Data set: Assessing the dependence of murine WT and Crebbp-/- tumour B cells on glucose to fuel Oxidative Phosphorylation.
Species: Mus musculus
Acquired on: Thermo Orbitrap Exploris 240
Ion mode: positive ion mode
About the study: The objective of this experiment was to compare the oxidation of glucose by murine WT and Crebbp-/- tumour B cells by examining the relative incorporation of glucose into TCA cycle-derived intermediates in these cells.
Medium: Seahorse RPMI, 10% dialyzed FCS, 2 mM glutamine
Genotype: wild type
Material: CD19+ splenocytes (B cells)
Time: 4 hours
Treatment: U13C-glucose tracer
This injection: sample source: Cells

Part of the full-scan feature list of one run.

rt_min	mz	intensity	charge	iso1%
16.31	164.930	1.3e5	-	-
16.31	186.944	1.1e5	-	-
16.34	296.926	1.1e5	-	-
16.34	96.064	6.0e4	-	-
16.36	96.957	1.4e5	-	-
16.36	329.005	5.3e4	-	-
16.37	407.192	7.3e4	-	-
16.39	710.078	4.7e4	-	-
16.40	212.090	3.6e5	-	-
16.42	118.086	5.8e5	-	-
16.42	220.925	4.4e4	-	-
16.45	162.929	1.6e5	-	-
16.47	212.098	8.3e5	-	-
16.47	102.055	2.7e5	-	-
16.47	263.146	9.8e4	-	-
16.49	158.081	4.6e4	-	-
16.52	215.094	1.6e5	-	-
16.52	550.709	4.6e4	-	-
16.54	142.948	9.1e4	-	-
16.54	175.133	6.7e4	-	-
16.54	445.666	4.9e4	-	-
16.55	212.099	7.5e5	-	-
16.55	118.086	5.8e5	-	-
16.55	139.018	1.9e5	-	-
16.57	102.055	3.0e5	-	-
16.59	406.691	3.4e5	-	-
16.60	95.061	8.2e5	-	-
16.62	709.792	6.2e4	-	-
16.62	236.081	4.6e4	-	-
16.63	175.133	4.5e4	-	-
16.67	258.097	4.7e4	-	-
16.68	600.284	2.3e5	-	-
16.68	252.049	5.8e4	-	-
16.70	212.090	3.8e5	-	-
16.70	339.621	1.3e5	-	-
16.70	224.128	5.6e4	-	-
16.72	512.235	1.1e5	2	34
16.73	101.079	3.5e5	-	-
16.75	503.230	7.8e4	2	44
16.75	578.274	6.2e4	-	-
